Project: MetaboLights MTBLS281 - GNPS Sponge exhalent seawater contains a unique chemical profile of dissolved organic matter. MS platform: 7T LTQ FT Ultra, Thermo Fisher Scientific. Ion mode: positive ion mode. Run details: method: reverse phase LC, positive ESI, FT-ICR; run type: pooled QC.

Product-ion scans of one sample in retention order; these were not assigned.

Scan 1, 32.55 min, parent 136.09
s >50%: 94.9864, 109.0819
m 10-50%: 67.9426, 79.9778, 93.9518, 107.8466, 118.9576, 120.9909
w <10%: 53.9042, 68.9549, 81.8670, 96.0129, 118.0788

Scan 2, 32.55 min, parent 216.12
s >50%: 174.0055, 175.1908, 176.1208, 188.2187, 199.0775
m 10-50%: 99.0449, 141.9306, 143.1449, 148.1887, 157.0255, 170.0112, 173.1587, 187.0188, 198.0584, 201.2375, 202.1119
w <10%: 110.8711, 154.9588

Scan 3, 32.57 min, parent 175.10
s >50%: 133.9663, 147.1810, 147.9972
m 10-50%: 106.9945, 118.9437, 131.0921, 133.0007, 134.9922, 157.9670
w <10%: 75.0621, 105.0651, 111.0076, 128.9438, 142.1045, 157.0651, 160.0792, 173.0364

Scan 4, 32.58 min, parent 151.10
s >50%: 109.9576, 111.0545, 122.9848, 124.0749
m 10-50%: 94.9696, 104.9402, 106.9290, 108.9385, 132.9682, 134.0353
w <10%: 57.0815, 78.8969, 80.9063, 93.0092, 97.9977, 121.8710, 135.9737

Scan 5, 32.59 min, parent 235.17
s >50%: 179.0260
m 10-50%: 175.1207, 192.9590, 207.1138, 217.1614, 218.0396
w <10%: 122.9035, 148.9279, 163.1714, 164.1529, 166.1261, 176.0702, 189.1273, 191.1238

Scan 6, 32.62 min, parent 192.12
s >50%: 109.9870, 151.0561, 164.0836, 165.0627, 175.0584
m 10-50%: 59.0378, 72.0093, 132.9404, 136.1499, 149.0516, 152.1251, 174.1383, 177.1201
w <10%: 109.1165, 112.1122, 121.9939, 146.0616, 150.0870

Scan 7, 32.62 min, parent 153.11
s >50%: 109.9751, 111.0530, 111.9504, 125.0073, 135.0183
m 10-50%: 96.9563, 109.0923, 126.0854, 135.9416
w <10%: 58.9578, 71.9567, 80.8989, 83.1011, 93.0855, 94.9887, 98.9283, 122.9536, 137.9895

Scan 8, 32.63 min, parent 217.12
s >50%: 174.9531, 176.1858, 189.1210, 199.0555
m 10-50%: 131.1196, 135.0400, 149.1423, 158.0201, 159.0053, 161.0613, 163.0576, 170.9549, 173.0966, 177.1438, 188.0160, 199.9060, 202.0694
w <10%: 133.0506

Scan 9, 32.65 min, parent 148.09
s >50%: 107.0520, 119.9306, 120.9632
m 10-50%: 88.0405, 93.9701, 106.1039, 118.9953, 133.0474
w <10%: 73.1056, 78.9594, 80.9661, 91.8663, 118.1065, 130.0737, 131.0882

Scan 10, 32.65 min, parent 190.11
s >50%: 149.0999, 150.0950, 162.1263, 163.0483, 173.1498
m 10-50%: 107.9129, 111.0123, 134.1675, 144.0572, 146.9715, 148.0419, 161.0766, 174.9572
w <10%: 105.0018, 108.9859, 121.8987, 136.0681, 158.1936

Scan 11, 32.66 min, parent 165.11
s >50%: 123.1359, 137.0983, 138.1134
m 10-50%: 94.9525, 109.0551, 110.0060, 118.9516, 122.0171, 123.9722, 147.0003, 147.9277
w <10%: 67.8886, 80.9626, 99.1239, 106.9666, 121.1096, 136.0891, 150.0738

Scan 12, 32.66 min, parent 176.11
s >50%: 81.9662, 134.9833, 147.9336, 149.0796, 160.9090
m 10-50%: 95.0156, 133.8997, 136.0468
w <10%: 96.0803, 106.8765, 120.0684, 121.8969, 130.1579, 130.9121, 132.9112, 146.1624, 158.1796

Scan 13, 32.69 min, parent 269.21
s >50%: 212.9251
m 10-50%: 129.1331, 138.8695, 185.0617, 212.0413, 223.1425, 225.1214, 227.2625, 241.1430, 251.2019, 252.1916
w <10%: 96.9675, 110.9841, 197.0515, 225.8551, 237.1658, 253.1906, 267.1530

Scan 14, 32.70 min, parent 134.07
s >50%: 92.9877, 107.0145
m 10-50%: 106.0481, 107.9829, 119.0566
w <10%: 91.9140, 94.1122

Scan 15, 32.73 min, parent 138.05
s >50%: 95.9605
m 10-50%: 94.9385, 96.9391, 110.0804, 111.0523, 120.0154, 121.0190
w <10%: 69.9787, 79.0592, 81.9835, 109.0539, 123.1044

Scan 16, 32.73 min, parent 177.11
s >50%: 135.0258, 136.0467, 149.0772, 159.0857
m 10-50%: 107.0009, 120.9475, 130.9972, 133.0213, 133.9722, 136.9459, 150.0527, 162.0044
w <10%: 82.0718, 96.0717, 118.9576, 121.9788, 123.0772, 159.9930

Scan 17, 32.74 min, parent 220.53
s >50%: 179.0943, 192.0207, 193.0042, 203.0814
m 10-50%: 108.1004, 138.0083, 140.1380, 147.9653, 151.1971, 154.1279, 161.0704, 162.0518, 165.0626, 177.1063, 178.0807, 187.2146, 202.1074, 204.1102

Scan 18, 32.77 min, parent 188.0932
s >50%: 161.0484
m 10-50%: 120.0020, 128.0532, 146.1357, 147.0618, 148.0742, 159.0515, 160.0486, 171.1918
w <10%: 106.0683, 121.9080, 129.0846, 131.0825, 132.0646, 134.9389, 140.0058, 143.1820, 145.0547

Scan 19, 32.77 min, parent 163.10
s >50%: 120.9480, 135.0915
m 10-50%: 80.9936, 95.0235, 106.9250, 122.0034, 123.0960, 135.9692, 145.1460, 146.0492
w <10%: 68.9011, 95.8596, 119.1303, 147.9717

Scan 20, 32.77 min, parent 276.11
s >50%: 232.1774, 248.2745, 258.1393
m 10-50%: 169.1489, 205.0757, 217.2012, 221.0881, 223.2456, 230.0121, 231.1001, 233.0958, 234.1803, 235.2422, 262.2358
w <10%: 164.9904, 204.1651, 216.0917, 257.0076

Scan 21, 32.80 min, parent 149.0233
s >50%: 107.0154, 120.9962, 122.0763
m 10-50%: 67.0067, 93.0649, 107.9778, 109.0057, 131.0493, 131.9503, 132.9969
w <10%: 134.1034

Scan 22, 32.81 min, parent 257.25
s >50%: 215.1499, 229.0264, 239.0172
m 10-50%: 83.0206, 88.9155, 102.9640, 133.1357, 142.9996, 177.0897, 183.1855, 185.1893, 187.0601, 197.8467, 199.1295, 201.0349, 213.0274, 214.2138, 240.1064

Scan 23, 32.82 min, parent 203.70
s >50%: 161.0622, 174.9612, 176.0928
m 10-50%: 130.9577, 133.1275, 136.0748, 145.0051, 148.1790, 158.9942, 160.0639, 162.1057, 163.0579, 163.9494, 177.1286, 185.0000, 186.0882, 187.0548, 188.1911

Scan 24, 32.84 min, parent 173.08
s >50%: 145.0483
m 10-50%: 128.9964, 131.0289, 131.9307, 146.0277, 155.1093, 155.8571, 158.0170
w <10%: 82.9645, 100.8686, 117.0642, 121.1346, 126.9760, 133.1340, 137.1427

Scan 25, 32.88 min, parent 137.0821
s >50%: 94.9180
m 10-50%: 108.9197, 109.9747, 119.9790
w <10%: 67.9237, 81.0288, 93.0165, 96.0098, 119.0922

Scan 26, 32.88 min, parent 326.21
s >50%: 269.2084, 270.1483
m 10-50%: 284.9929
w <10%: 216.9494, 223.0815, 281.9362, 284.1179, 292.2149, 299.2931, 308.2337

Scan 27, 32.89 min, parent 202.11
s >50%: 160.9466, 162.0507, 202.1061
m 10-50%: 134.1580, 160.1065, 174.0993, 174.9922, 185.1676
w <10%: 119.8960, 134.9328, 136.1344, 136.9796, 145.9567, 149.1843, 159.0095, 184.0397, 187.1187

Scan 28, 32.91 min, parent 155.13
s >50%: 111.1326, 112.0576, 113.0719, 113.9566, 126.9455, 136.9887, 138.0228
m 10-50%: 71.9086, 83.9673, 94.9620, 95.9917, 98.0542, 99.1082, 108.9782, 109.9408, 125.8793
w <10%: 54.9833, 118.9005

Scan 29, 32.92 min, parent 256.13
s >50%: 214.1173, 215.0318, 228.1833, 239.0400
m 10-50%: 120.9941, 172.1588, 186.1008, 188.0390, 195.1175, 196.0117, 200.1176, 209.2185, 210.2243, 211.9895, 213.1933, 227.1012, 238.0925, 241.1982

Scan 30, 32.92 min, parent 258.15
s >50%: 175.1500, 216.0105, 230.0405, 239.9487, 241.1166
m 10-50%: 147.9980, 148.8933, 170.9847, 176.1074, 198.1383, 202.1585, 212.1237, 213.9995, 215.2014, 217.2673, 231.1890, 239.1010, 243.1766

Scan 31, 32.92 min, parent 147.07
s >50%: 119.0726, 120.0143
m 10-50%: 104.9984, 105.9380, 106.9768, 128.9855, 130.0723, 131.9895
w <10%: 77.9140, 86.9840, 90.9297, 92.8639, 102.8770, 118.1393

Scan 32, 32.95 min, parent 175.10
s >50%: 133.9262, 146.9816, 147.9666
m 10-50%: 118.9757, 133.0728, 157.1308, 159.9380
w <10%: 86.9545, 93.1204, 105.0101, 107.0205, 131.0582, 134.9309, 145.0899, 146.1891, 158.0232, 161.0827

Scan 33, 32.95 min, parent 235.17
s >50%: 178.9939
m 10-50%: 207.0607, 217.0452
w <10%: 135.9732, 139.0495, 148.9358, 150.8653, 175.1941, 189.1493, 192.9145, 194.0833, 204.9723, 218.2086, 218.9629

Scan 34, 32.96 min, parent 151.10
s >50%: 110.9908, 123.0152
m 10-50%: 81.0734, 94.9896, 105.0488, 109.0072, 110.0311, 123.9792, 133.1182, 134.1107
w <10%: 56.0540, 69.0985, 69.9826, 82.9227, 83.9022, 93.0489, 121.9940, 136.0130

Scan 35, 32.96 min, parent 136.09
s >50%: 94.9050, 108.0410, 108.9489
m 10-50%: 68.0308, 82.9941, 94.1221, 110.0838, 119.0139
w <10%: 81.0044, 93.0703, 107.0748, 118.0424

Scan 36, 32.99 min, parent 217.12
s >50%: 175.0911, 189.1828
m 10-50%: 118.9841, 134.0872, 135.1096, 145.1131, 149.0797, 157.0017, 160.9870, 171.0630, 173.1344, 174.1912, 176.0243, 177.1350, 190.0301, 199.1441, 200.0961, 202.0841

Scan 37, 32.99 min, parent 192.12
s >50%: 110.0443, 151.0559
m 10-50%: 120.9306, 148.8383, 149.9998, 152.0728, 162.9272, 164.1366, 165.0125, 174.0370
w <10%: 59.9741, 123.0020, 125.9777, 128.0071, 134.0210, 146.1749, 157.1367, 174.9832

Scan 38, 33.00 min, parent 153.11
s >50%: 153.1077
m 10-50%: 109.9651, 111.0828, 111.9219, 125.0369, 135.0864, 135.9980
w <10%: 58.9956, 71.0888, 82.9347, 97.0388, 107.0268, 109.0889, 123.0980, 126.1040, 138.1300
